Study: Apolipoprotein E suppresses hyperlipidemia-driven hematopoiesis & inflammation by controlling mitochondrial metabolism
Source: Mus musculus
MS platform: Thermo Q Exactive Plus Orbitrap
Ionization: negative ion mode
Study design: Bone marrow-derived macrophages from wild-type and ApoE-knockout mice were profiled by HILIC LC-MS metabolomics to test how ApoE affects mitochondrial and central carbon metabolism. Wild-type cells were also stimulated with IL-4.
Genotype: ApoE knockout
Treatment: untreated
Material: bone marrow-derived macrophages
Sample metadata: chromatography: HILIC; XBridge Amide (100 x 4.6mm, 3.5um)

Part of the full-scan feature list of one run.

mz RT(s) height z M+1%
566.0448 618 3.7e5 - -
223.0378 618 3.0e5 - -
387.2353 618 2.8e5 - -
387.0671 618 2.6e5 - -
498.0560 618 1.6e5 - -
292.0024 618 1.5e5 - -
402.0376 619 5.7e5 - -
306.1259 619 2.4e5 - -
632.9842 619 2.3e5 - -
730.0525 619 2.2e5 - -
388.6037 619 1.4e5 - -
386.9408 619 1.3e5 - -
141.0309 621 6.1e5 - -
401.1308 621 2.3e5 - -
386.9860 621 2.0e5 - -
222.6720 621 1.8e5 - -
786.0236 621 1.7e5 - -
136.9914 621 1.6e5 - -
305.0826 621 1.4e5 - -
141.0415 623 4.3e5 - -
145.0510 623 3.9e5 - -
554.0411 623 3.6e5 - -
305.1643 623 3.5e5 - -
161.0455 623 2.8e5 - -
303.9278 623 2.4e5 - -
198.0751 623 2.2e5 - -
111.0200 623 1.3e5 - -
222.9278 624 3.1e5 - -
798.5525 624 1.3e5 - -
140.9813 626 3.7e5 - -
223.7088 626 2.1e5 - -
109.0407 626 1.6e5 - -
280.1038 628 4.0e5 - -
313.1130 628 3.0e5 - -
413.0537 628 1.4e5 - -
801.0915 629 9.6e5 1 22
644.1317 629 8.9e5 1 28
808.1406 629 4.3e5 - -
883.0951 629 3.4e5 - -
156.0013 629 2.0e5 - -
726.1355 631 5.3e5 - -
242.0799 631 5.2e5 - -
171.1026 631 1.8e5 - -
228.0625 631 1.7e5 - -
305.1687 632 4.0e5 - -
387.2327 632 2.8e5 - -
135.0453 632 2.2e5 - -
305.0877 632 1.6e5 - -
235.0202 634 2.9e5 - -
304.9627 634 2.3e5 - -
223.0588 634 2.2e5 - -
764.0322 634 1.8e5 - -
385.0110 636 9.4e5 - -
549.0160 636 7.3e5 - -
467.0138 636 7.1e5 - -
131.0350 636 6.7e5 - -
73.0296 636 5.9e5 - -
631.0235 636 5.9e5 1 63
713.0270 636 4.2e5 - -
104.0353 637 6.5e5 - -
755.0366 637 2.7e5 - -
141.0349 639 9.8e5 - -
350.0451 639 5.0e5 - -
268.0414 639 4.7e5 - -
432.0482 639 4.6e5 - -
222.9311 639 3.9e5 - -
744.5187 639 3.7e5 - -
304.8255 639 2.6e5 - -
222.8967 639 2.4e5 - -
678.0623 639 2.0e5 - -
97.0265 639 1.9e5 - -
141.8002 641 5.0e5 - -
140.2396 641 4.4e5 - -
596.0544 641 2.6e5 - -
691.1909 641 2.0e5 - -
221.0308 641 2.0e5 - -
386.7499 641 1.9e5 - -
593.0217 641 1.4e5 - -
715.5450 642 7.1e5 - -
305.1632 642 3.4e5 - -
141.0443 642 3.1e5 - -
236.0651 642 2.6e5 - -
514.0501 642 2.5e5 - -
867.5291 642 2.2e5 - -
223.0022 642 2.2e5 - -
212.0902 642 1.8e5 - -
304.9845 642 1.8e5 - -
141.0293 644 8.5e5 - -
686.0222 646 4.0e5 - -
387.2285 646 2.8e5 - -
68.0142 646 1.2e5 - -
65.0144 647 9.2e5 - -
82.0034 647 4.5e5 - -
427.0191 647 4.2e5 - -
222.8992 647 2.7e5 - -
568.0116 647 2.3e5 - -
387.0526 649 1.0e6 - -
127.9965 649 1.0e6 - -
387.0473 649 9.5e5 - -
469.0644 649 6.9e5 - -
76.2576 649 5.0e5 - -
703.0161 649 4.3e5 2 51
222.9297 649 4.3e5 - -
304.8791 649 4.1e5 - -
768.0269 649 3.7e5 - -
706.0707 649 3.1e5 - -
161.0454 649 2.9e5 - -
135.0200 649 2.4e5 - -
304.8305 649 2.3e5 - -
181.0095 649 2.3e5 - -
386.2305 649 1.3e5 - -
140.6729 650 1.0e6 - -
674.0418 650 9.6e5 - -
460.0579 650 8.8e5 - -
70.3391 650 6.5e5 - -
879.5538 650 5.9e5 2 133
79.4522 650 5.5e5 - -
542.0611 650 5.4e5 - -
727.0230 650 3.7e5 - -
79.4508 650 3.4e5 - -
223.3668 650 2.5e5 - -
826.5235 650 2.2e5 - -
61.3397 650 2.2e5 - -
821.0077 650 2.1e5 - -
88.5639 650 2.0e5 - -
378.0553 652 9.2e5 - -
141.1392 652 4.4e5 - -
624.0667 652 4.1e5 - -
96.7584 652 3.7e5 - -
117.2596 652 2.4e5 - -
756.5481 654 1.0e6 - -
140.2398 654 3.1e5 - -
897.5040 654 2.7e5 - -
241.0309 654 2.1e5 - -
387.3075 654 1.9e5 - -
305.0868 654 1.6e5 - -
785.0205 655 5.0e5 - -
867.0257 655 4.1e5 - -
718.0503 655 2.9e5 - -
304.8249 655 1.9e5 - -
61.3389 655 1.8e5 - -
610.9925 655 1.7e5 - -
656.9990 657 3.2e5 - -
739.0033 657 2.9e5 - -
386.8210 657 2.6e5 - -
140.9895 657 2.5e5 - -
116.0353 657 1.6e5 - -
141.0534 659 3.5e5 - -
387.2375 659 1.9e5 - -
388.6014 659 1.9e5 - -
141.0373 660 1.0e6 - -
619.0229 660 2.6e5 - -
492.9908 660 2.1e5 - -
60.0184 660 2.1e5 - -
345.0160 662 5.2e5 - -
223.1399 662 2.4e5 - -
97.0265 662 1.9e5 - -
143.0235 663 4.3e5 - -
728.5476 663 4.2e5 - -
810.5521 663 3.8e5 - -
687.5469 663 3.8e5 - -
140.9818 663 3.4e5 - -
303.9251 663 2.4e5 - -
410.9879 663 2.3e5 - -
135.0453 663 1.8e5 - -
141.3648 665 8.7e5 - -
769.5516 665 6.7e5 - -
223.1082 665 4.0e5 - -
387.0602 665 3.9e5 - -
305.1646 665 3.8e5 - -
851.5561 665 2.9e5 - -
64.8081 665 8.6e4 - -
636.0464 667 3.2e5 - -
809.0281 667 3.2e5 - -
223.0377 667 2.3e5 - -
824.0579 668 5.5e5 - -
645.0190 668 3.7e5 - -
511.0171 668 2.5e5 - -
222.3337 668 2.5e5 - -
650.0157 668 2.1e5 - -
223.0581 668 1.8e5 - -
675.0271 668 1.5e5 - -
62.1869 668 1.1e5 - -
140.9969 670 8.4e5 - -
574.9949 670 3.1e5 - -
222.9000 670 2.2e5 - -
322.0006 670 2.2e5 - -
141.1409 670 1.9e5 - -
70.4516 670 1.5e5 - -
140.8416 672 8.3e5 - -
140.8447 672 5.4e5 - -
390.0342 672 4.4e5 - -
304.9947 672 3.7e5 - -
509.0214 672 3.2e5 - -
99.0063 672 3.2e5 - -
386.9858 672 3.0e5 - -
593.0215 672 2.7e5 - -
785.5223 672 2.7e5 - -
528.9848 672 2.4e5 - -
813.0204 672 2.3e5 - -
